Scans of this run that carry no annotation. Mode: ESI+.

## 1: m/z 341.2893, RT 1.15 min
325.1506 999
295.6801 832
123.0530 792
306.1176 708
177.0531 658
247.1219 579
109.1016 519
323.1230 419
221.1154 413
100.1042 342
323.2755 316
264.0530 309
171.0971 301
299.8986 299
159.1802 242
305.0221 241
321.2713 239
309.9285 214
282.9591 202
298.1158 197
265.2405 196
199.1041 185
215.1775 183
163.0847 179
322.2440 177
175.9278 176
267.3031 161
286.8475 160
295.2082 132
259.0833 117
255.1826 112
274.0803 73
321.9903 63
158.9555 52

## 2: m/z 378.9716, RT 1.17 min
157.0582 999
252.0888 730
159.0675 723
253.0935 713
239.1199 606
197.0980 567
293.2301 517
334.1655 484
361.2061 463
211.2414 451
305.0530 422
291.0219 415
282.2718 414
171.1051 393
340.0218 362
187.0952 360
240.0217 338
279.1155 310
303.0844 299
145.9901 288
158.0995 272
315.0219 270
256.0845 269
121.1466 260
309.0919 249
297.3346 246
269.0843 245
147.1726 238
251.1552 238
310.2492 226
200.9909 218
295.1469 216
179.1790 214
296.2093 199
155.1694 183
360.3342 179

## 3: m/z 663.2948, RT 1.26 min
607.2850 999
551.2980 661
496.2632 337
552.2429 273
495.2581 267
549.2412 85
449.2189 83
611.0537 75
267.1783 71
601.1425 70
644.9938 58
608.2970 58
549.4417 55
551.8143 55
644.3979 51
557.6784 50
379.0532 50
579.4627 47
599.7409 44
608.5991 44
599.9333 42
438.0533 42
636.3030 41
543.1474 41
641.3070 41
607.9595 39
336.1280 39
607.7321 37
620.0859 37
618.8662 36
436.6781 36
420.2094 36
652.4248 36
654.3343 33
383.0845 32
395.3344 31

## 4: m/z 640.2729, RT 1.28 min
612.2228 999
196.0784 934
593.5263 640
621.1252 570
613.3622 544
601.3036 524
488.0218 497
444.6793 469
343.0223 449
214.2087 440
623.5292 410
638.0937 392
592.8698 332
388.9285 330
527.2062 322
620.7720 310
577.9971 290
579.7410 259
575.0538 250
607.8657 243
552.8660 242
310.1782 238
512.8029 235
533.1782 231
197.1153 221
636.0231 220
551.8925 215
590.3900 215
549.8655 211
430.2408 209
215.0842 196
211.9279 195
622.3347 194
595.1793 191
482.9600 184
536.3062 183

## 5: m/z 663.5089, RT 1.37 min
607.3193 999
551.2895 597
495.2480 198
608.2564 173
549.2427 155
552.2856 141
336.1364 135
608.4941 82
497.1865 74
653.0845 73
552.8989 72
496.3820 63
606.9323 50
316.1482 49
408.2413 48
563.1157 46
496.1738 41
581.2111 40
629.0220 39
217.9764 39
534.1162 37
439.3186 36
645.1472 35
620.1782 34
577.4773 33
518.2095 31
634.2405 31
395.9037 29
565.1477 29
610.0538 28
645.8029 28
574.0535 26
606.4027 24
607.7047 23
597.0695 22
606.1471 22

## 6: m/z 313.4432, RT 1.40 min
296.3033 999
295.0770 298
109.9906 270
257.2528 240
227.1020 198
103.0844 195
208.1156 178
153.1161 167
196.9906 163
279.2377 153
133.1560 147
296.7735 146
219.2090 143
269.1672 137
193.8097 134
210.9903 133
298.9598 118
135.1418 110
121.0844 110
225.0535 95
270.1782 93
243.2092 90
297.3651 85
259.0847 82
229.0531 81
173.0211 80
229.2466 79
199.9592 78
235.1154 72
294.0521 67
268.2095 62
165.0828 41
157.2070 34
137.9578 34

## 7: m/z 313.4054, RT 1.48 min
165.0492 999
255.1783 747
296.0272 659
297.0843 531
277.2099 501
221.9030 452
269.3375 414
257.0215 384
268.1776 346
269.9908 335
127.0843 331
287.3090 260
238.9284 247
146.1470 244
113.1154 205
177.1465 191
269.0838 190
305.3342 190
131.1470 145
186.9279 142
219.2399 138
151.1784 129
109.1499 122
298.8029 122
135.0527 112
289.1494 102
107.0827 96
253.8955 61
108.9485 56
172.1737 45
195.0739 21
199.2292 20

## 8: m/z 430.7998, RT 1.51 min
417.1815 999
179.0660 721
310.1078 568
397.1618 523
415.1997 443
416.0548 430
190.9916 391
249.0690 369
373.7728 346
237.9099 302
402.9626 267
413.1713 243
172.0528 237
204.1042 235
369.2111 229
337.8328 221
338.0483 215
404.8732 210
271.1998 209
357.1779 203
334.1458 202
412.7590 200
411.0194 199
313.1235 192
211.1230 176
381.1763 173
402.3185 168
371.0726 166
201.1341 160
419.3351 156
387.1801 155
298.0217 155
412.3657 154
369.9906 149
285.1157 149
386.8151 147

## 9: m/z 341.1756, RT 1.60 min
295.9916 999
285.2979 530
300.1780 529
306.2093 519
297.2166 422
266.2092 415
337.2444 388
282.2718 386
108.9625 327
253.1157 295
149.0222 272
255.1158 259
151.0818 240
336.8670 236
322.9909 235
282.8963 228
163.1475 215
322.3971 209
323.1840 195
211.2094 180
169.8652 165
111.1452 158
275.9278 158
124.1075 154
335.0217 146
324.3962 139
281.1471 139
320.1466 131
179.0521 126
172.0534 121
312.0828 66
165.0833 60
161.0517 56
190.8918 53
226.9542 50
322.0828 48

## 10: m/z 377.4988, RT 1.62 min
251.1112 999
197.0458 522
159.0597 344
185.1208 256
293.1184 214
359.3696 209
157.0522 199
284.1163 190
251.9920 189
171.0090 188
361.2582 180
361.0263 178
360.0785 176
252.1714 167
198.1368 167
307.2340 148
143.0588 147
305.8128 130
223.0531 128
135.1215 120
109.0787 116
154.9882 109
319.1781 101
158.1520 99
243.9304 95
172.2095 93
333.1847 88
224.9587 82
113.0532 81
358.1372 78
341.9905 76
317.9003 75
298.2716 73
305.2094 64
357.2580 63
313.3027 62

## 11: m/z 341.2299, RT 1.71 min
313.9597 999
109.0655 862
253.9284 819
294.9280 612
165.0221 569
265.1156 489
301.8975 453
283.2692 378
309.0231 373
227.1012 346
220.0844 340
250.1470 327
180.9904 326
321.2405 302
213.0846 281
236.9044 279
237.0586 215
293.7407 199
243.2444 198
112.9281 191
103.0218 174
323.0217 165
312.2408 154
205.0515 136
121.1454 124
322.1768 108
267.2719 103
247.2080 99
319.1215 87
202.0523 85
112.1141 83
319.8329 67
278.0177 54
329.9864 43
270.2361 34
247.8849 27

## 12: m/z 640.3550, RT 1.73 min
196.1496 999
214.0835 829
505.6545 362
527.2302 359
520.9702 324
623.2281 295
527.3900 282
612.1942 274
399.9909 262
604.1155 260
613.6786 245
552.3998 245
383.9592 243
457.2719 213
575.7721 203
570.1779 193
592.8728 177
600.0485 176
478.0530 167
545.0222 166
581.2095 154
427.2552 143
445.9287 130
310.1876 120
576.0765 119
640.3502 119
542.1187 118
578.8696 114
577.9905 114
621.6276 112
327.8972 111
401.1792 110
596.0841 106
214.9908 102
581.8352 98
241.9879 96

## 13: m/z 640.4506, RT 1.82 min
196.1189 999
214.1191 456
580.1979 272
497.5640 226
578.2303 222
566.0531 193
621.9883 179
527.3271 178
414.7424 176
459.8353 170
565.1566 169
567.1788 153
577.3822 147
442.3979 143
623.4625 142
527.1161 135
506.0847 131
457.0845 120
354.8967 116
622.6169 115
462.0532 105
623.5887 105
451.0535 102
612.5929 100
232.0220 98
626.4593 96
575.5596 94
540.1464 92
306.1156 91
309.9019 90
577.9600 80
601.3028 78
557.3347 78
618.0010 78
427.3448 73
520.8655 73

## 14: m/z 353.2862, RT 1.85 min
214.9437 999
334.0898 615
285.0129 436
335.2618 406
335.0319 401
164.8973 364
336.2127 282
308.8057 273
335.9622 267
303.8654 237
254.2407 235
336.8279 226
169.8966 224
211.8969 217
157.0840 190
219.1155 167
183.9280 156
252.0218 154
197.1776 143
263.8794 132
293.1154 123
321.0415 119
309.2413 117
305.2090 98
331.8028 98
327.8976 93
209.9576 71
337.9589 62
101.0217 56
138.1774 54
148.9529 47

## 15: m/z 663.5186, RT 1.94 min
607.3323 999
551.2999 777
552.2892 307
608.2411 296
549.2476 269
495.3043 206
496.2418 99
574.0066 98
605.7257 96
516.2721 95
336.2120 90
370.8599 88
596.0217 78
600.9282 75
608.7229 72
653.4284 70
567.8859 69
608.4181 64
449.1572 63
644.6818 61
551.6716 60
617.3656 59
550.0720 56
410.0529 54
604.9283 50
337.1155 49
599.5874 47
578.1469 46
593.2717 45
336.0184 43
636.8067 42
550.3926 41
335.1469 40
355.1781 39
450.1311 38
507.9278 37

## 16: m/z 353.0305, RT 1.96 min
333.0905 999
208.0082 925
214.9405 914
317.0406 837
334.1053 802
260.8968 801
308.1628 755
251.0110 726
345.3974 630
307.7094 608
311.1081 512
279.0840 504
275.2093 489
339.9280 459
323.8671 457
177.2094 410
208.2285 408
284.9059 408
292.2113 390
256.9904 381
316.0531 365
226.1559 343
250.0531 328
192.9596 293
336.0216 273
285.1552 262
239.1115 253
240.9937 253
237.0381 248
164.9907 222
263.2719 194
240.1464 184
294.1145 178
243.9029 176
211.2091 162
233.1775 155

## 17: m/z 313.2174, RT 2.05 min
237.1347 999
201.0221 984
296.1527 859
153.9906 758
255.1251 721
197.0531 559
108.9338 518
295.2780 515
258.2407 497
251.3023 457
257.1030 455
267.1469 452
295.0219 442
159.1156 394
165.1471 393
298.0840 390
216.9589 383
297.2410 382
253.1468 379
260.2410 374
259.1154 366
214.9590 347
256.0218 338
137.1468 306
295.7094 295
148.8968 288
163.1156 252
102.1112 242
220.1481 236
123.0727 229
155.0515 204
150.9883 177
121.0834 100
135.1363 85
309.9545 59
131.1337 31

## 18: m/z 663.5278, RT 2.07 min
607.3704 999
551.2678 671
495.2593 355
549.1946 339
552.2555 255
608.3025 187
647.1412 112
336.2160 112
647.4009 110
496.0706 104
449.2189 91
603.9359 89
551.4525 87
506.8968 83
616.6060 80
590.7891 80
600.1497 78
615.8805 76
553.1384 75
497.2222 73
551.6775 71
496.3459 68
337.2351 66
582.9595 63
345.8127 58
418.1156 54
345.0530 51
334.0813 51
601.0165 49
646.8990 48
296.1156 47
287.0531 46
655.3328 45
335.1766 44
361.9290 44
350.8978 43

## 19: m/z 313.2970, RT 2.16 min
268.1413 999
296.3578 891
109.1431 752
183.0548 701
149.1383 680
177.0842 506
178.8038 494
295.1669 442
294.0533 420
297.2091 407
128.0219 361
267.2404 357
215.0567 330
257.2598 314
189.1494 255
290.8345 227
205.0204 151
213.1136 125
171.0838 105
145.1140 104
130.0488 68
188.9556 62
187.1729 56
294.3234 48
216.9531 44
269.1736 35
221.0729 30

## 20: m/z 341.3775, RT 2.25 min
111.1166 999
195.2279 677
206.1152 646
235.9141 603
322.2360 598
324.0700 598
321.9278 582
125.0531 492
250.0217 485
302.9594 462
243.0219 390
310.0212 389
139.0888 337
328.1152 321
190.9903 318
294.9902 279
277.1780 258
296.3627 231
127.1178 215
314.3351 204
282.3019 200
135.0534 195
151.0828 144
138.0193 133
132.0512 130
165.1605 113
180.9229 103
298.7089 98
325.2343 89
233.1158 86
313.2673 72
153.0781 64
117.0170 59
318.7926 38

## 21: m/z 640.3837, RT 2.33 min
527.3290 999
196.0265 855
565.3035 688
594.1236 648
550.1160 489
197.0851 421
414.2905 390
543.7664 372
623.6329 350
605.3983 338
593.6166 333
413.2125 329
595.5562 313
518.5535 278
640.3921 273
620.7352 272
427.2407 272
394.9282 270
480.9295 251
621.5226 248
227.0530 243
619.7409 243
407.0843 241
417.2408 238
622.9982 223
586.3541 222
421.2092 218
547.6156 217
372.3345 202
621.1174 200
593.2400 195
323.9595 188
530.9909 165
506.1467 161
586.6830 158
214.1458 157

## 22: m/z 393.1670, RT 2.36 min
268.0888 999
207.0356 639
376.3000 630
149.0809 626
390.3348 399
207.9341 386
375.0531 382
266.2053 337
376.4568 318
225.2094 295
375.7719 238
244.0743 217
250.0531 193
251.1517 192
371.8869 179
113.1501 175
307.1778 172
332.0532 171
350.1782 166
241.0845 163
262.9599 160
294.1163 159
278.9280 158
164.1387 150
374.1102 147
213.0089 146
359.0552 143
251.3087 139
352.1154 130
309.1631 126
267.1144 120
169.0208 117
150.0530 106
336.0840 106
145.0840 106
283.1155 99

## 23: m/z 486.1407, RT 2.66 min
378.9885 999
468.0112 405
301.1472 403
409.9712 320
333.9489 253
328.3392 249
432.1491 240
467.5206 183
346.9688 175
322.7182 173
377.8164 165
468.9815 155
327.0950 153
425.9556 125
379.9281 120
424.0207 116
400.3044 111
422.9355 105
384.1174 104
348.1149 103
477.4386 102
441.9905 102
321.7459 102
446.5094 100
461.5530 98
434.4593 96
447.4935 95
439.0445 92
335.9923 87
321.0898 84
437.9907 84
351.0530 82
292.9284 81
467.2129 79
399.3093 79
445.3040 77

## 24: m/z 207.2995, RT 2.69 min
175.0213 999
188.0132 357

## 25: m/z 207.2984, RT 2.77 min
120.9801 999
174.9258 275
177.0194 241
194.1415 83

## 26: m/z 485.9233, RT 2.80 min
301.0984 999
177.1241 661
299.9909 488
468.0871 417
345.1782 415
439.0532 364
445.0529 342
420.9789 329
469.2585 319
466.9903 290
482.5844 260
438.3625 256
428.9905 255
448.1623 253
460.1471 245
440.9300 243
431.0220 241
465.9875 234
396.1780 232
411.1156 230
407.0843 211
321.1157 197
439.7480 192
346.9292 189
326.3338 184
467.2479 182
293.0520 172
369.8350 152
468.4930 151
215.8965 147
425.3340 145
385.2403 145
413.0637 142
421.9680 130
305.9249 123
450.8965 119

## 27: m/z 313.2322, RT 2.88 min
296.2291 999
177.0292 837
257.1782 623
172.1274 404
237.2423 312
250.9659 286
253.0224 277
188.0254 272
121.1015 258
299.0220 229
267.1470 207
188.9646 205
145.1320 202
269.1791 177
207.2095 176
242.9281 173
161.0842 141
277.1471 137
116.0731 135
167.1149 132
251.9593 131
190.0217 130
109.0766 128
309.8969 123
294.1468 123
179.8342 114
288.8960 102
145.8967 99
302.0240 95
278.2408 80
280.0478 79
295.1552 79
290.8658 78
295.3070 71
237.0006 58
168.0526 57

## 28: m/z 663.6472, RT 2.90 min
607.2637 999
551.2361 970
552.2349 292
608.3818 286
495.1200 264
607.4637 245
336.2153 215
549.2667 189
603.0846 124
496.0930 118
662.1162 97
495.3357 95
449.3202 90
607.8124 89
599.2444 88
531.1466 85
334.0627 82
317.1154 70
624.0219 67
643.0544 64
496.2528 55
627.8267 54
602.2174 53
511.2720 53
600.9333 53
366.8656 52
302.2093 50
537.0253 49
512.8658 49
626.4907 47
567.8967 46
551.6312 45
535.1786 45
384.1154 44
588.7322 44
621.9029 43

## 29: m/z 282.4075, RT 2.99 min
265.1935 999
247.2138 810
177.2087 497
263.1416 322
245.2640 234
192.2410 230
167.0747 199
121.0966 189
144.9740 149
116.8969 148
157.0845 139
248.2362 123
125.0748 116
220.0844 114
191.1253 113
148.9588 112
246.1468 112
114.0225 108
184.1468 99
251.0531 98
143.0659 95
263.2971 87
123.1500 83
156.1469 83
263.9911 82
266.7075 78
152.0844 63
198.0914 48
255.0842 46
172.9280 41
195.2121 39
194.8639 37
122.9572 37
266.0833 34
260.8958 30
264.2827 26

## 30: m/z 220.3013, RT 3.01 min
201.0532 999
175.1467 377
159.0206 87

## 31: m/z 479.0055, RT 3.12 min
251.0809 999
415.1169 396
417.0207 393
249.0133 265
234.0531 188
434.0531 185
461.0930 185
322.1424 183
466.9922 131
459.1631 131
446.2148 125
348.1467 118
345.1469 111
397.0222 106
240.2094 98
332.1155 97
437.2092 94
294.0552 89
353.1161 86
252.1441 86
434.7192 85
263.1156 85
318.3966 83
454.4605 79
353.9296 78
193.0845 78
436.4905 76
341.8968 75
408.1468 74
265.1464 73
456.3374 70
378.2719 69
420.1468 67
395.0222 66
301.1152 65
224.8967 64

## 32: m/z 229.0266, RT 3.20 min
172.2183 999
135.0852 279
162.9907 223
154.9280 197
191.0837 195
156.9593 138
184.0206 108
208.8021 89

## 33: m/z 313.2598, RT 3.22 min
296.2977 999
283.7415 386
297.1814 275
253.2028 218
117.0701 180
237.2946 176
207.1009 156
234.1154 149
294.8088 141
269.3030 128
282.8053 124
204.9903 119
144.9895 118
168.9280 117
255.0769 112
135.1448 109
237.0218 104
150.9905 103
278.9904 103
201.9595 100
252.9595 100
137.0529 94
261.3029 94
215.0848 82
294.9654 74
185.9904 73
209.0215 72
277.0166 72
120.1372 64
201.1474 63
123.0841 62
124.1156 61
282.3030 58
172.2084 57
250.9610 53
163.0838 52

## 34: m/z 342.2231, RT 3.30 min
134.0492 999
208.9868 295
322.3333 164
135.0150 147
167.0244 134
167.9910 96
323.0853 91
296.0847 73
199.0198 72
324.1044 69
229.1469 65
324.9955 55
231.0865 46
315.0844 45
305.9918 40
233.2720 40
191.0220 38
287.0529 36
290.3029 36
187.1155 35
139.1634 34
326.0919 33
148.9593 33
218.0526 32
325.2084 27
298.7097 24
209.9588 23
308.3152 23
125.0526 22
263.0214 22
209.2277 21

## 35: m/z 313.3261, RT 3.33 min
296.3614 999
296.1813 998
295.1472 604
256.9890 573
172.1768 421
266.2407 404
228.1781 403
137.0703 373
151.0031 349
255.2310 326
145.1080 319
297.9902 316
162.0845 302
231.2091 301
197.9905 290
274.8025 277
268.8211 235
109.1383 230
173.0839 214
138.0222 213
278.8088 190
220.9285 182
278.1782 181
297.1548 178
181.2098 175
135.0219 169
117.1155 164
263.9898 163
188.0528 158
248.1466 156
237.1794 155
207.2457 145
215.0529 127
180.1465 126
221.1246 126
267.1465 123

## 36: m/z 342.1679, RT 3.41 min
134.0080 999
215.1495 418
322.0546 316
245.1154 261
324.2720 234
198.0531 231
312.1471 222
239.1160 188
176.0219 162
209.0218 160
336.0841 155
285.2086 150
265.2092 130
325.8596 130
281.2668 127
251.2093 120
263.8346 100
275.0217 96
278.9904 87
135.0225 85
298.2408 79
228.9282 79
248.8653 71
168.0195 66
263.1155 65
295.2108 62
226.9070 55
283.0203 54
247.2390 52
227.0573 52
199.1146 51
295.9892 44
328.9911 44
103.0830 39
145.0175 36
229.1621 31

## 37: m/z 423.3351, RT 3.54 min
226.9666 999
355.2107 924
379.0200 882
198.8655 730
380.8969 725
405.1834 666
406.1063 571
332.9943 528
342.0217 514
379.4000 449
400.0219 435
412.4418 408
337.3031 407
402.3968 392
378.3629 391
361.0533 373
387.8976 372
335.1154 342
371.2519 300
382.8666 295
348.2090 274
336.1779 260
226.0844 256
395.1465 256
119.0528 253
344.4052 242
381.2027 239
403.0844 237
293.0840 234
369.9903 229
417.8026 224
246.1152 217
298.8350 216
216.1780 213
217.2094 212
380.0372 201

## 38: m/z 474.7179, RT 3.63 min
248.9983 999
250.0103 114
360.0280 106
360.9675 23

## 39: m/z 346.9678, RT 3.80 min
329.0865 999
318.1401 963
209.0778 777
139.0354 719
313.1127 697
210.0240 225
121.0613 201
255.8950 144
326.9736 126
136.0688 114
273.1602 96
302.1483 92
169.0096 90
344.8646 88
314.0237 83
311.0352 82
286.1165 78
198.9281 77
248.9419 74
282.1093 72
149.1050 71
319.0088 70
213.9907 65
315.0845 62
303.0839 62
301.1155 62
220.0218 61
198.1155 60
314.2481 57
330.1461 52
174.9282 48
344.0126 47
137.0495 46
309.0222 46
291.1152 43
231.0532 40

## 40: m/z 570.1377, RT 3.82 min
524.8573 999
345.0126 911
552.0095 717
436.9106 586
507.8936 539
462.0999 505
508.9540 491
462.8378 467
553.0728 446
462.5175 397
525.0289 393
525.9607 339
464.9479 322
344.1330 311
524.2305 305
488.9665 290
549.9300 283
342.8459 270
507.0952 263
551.7384 263
535.0208 245
497.0732 239
551.0897 221
395.2409 218
345.9908 216
420.9984 215
301.0226 210
336.7741 209
525.5955 209
463.0381 207
526.3609 205
466.2410 199
351.9835 190
517.0326 190
313.0800 181
482.0571 176

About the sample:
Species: Fungi
Acquired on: amaZon X
Preparation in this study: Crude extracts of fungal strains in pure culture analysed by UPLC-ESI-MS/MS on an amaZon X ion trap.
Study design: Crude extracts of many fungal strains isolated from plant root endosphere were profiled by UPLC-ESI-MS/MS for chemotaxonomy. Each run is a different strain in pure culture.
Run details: setting: root endosphere isolate; method: UPLC-ESI-MS/MS, amaZon X; material: crude extract of pure fungal culture
Data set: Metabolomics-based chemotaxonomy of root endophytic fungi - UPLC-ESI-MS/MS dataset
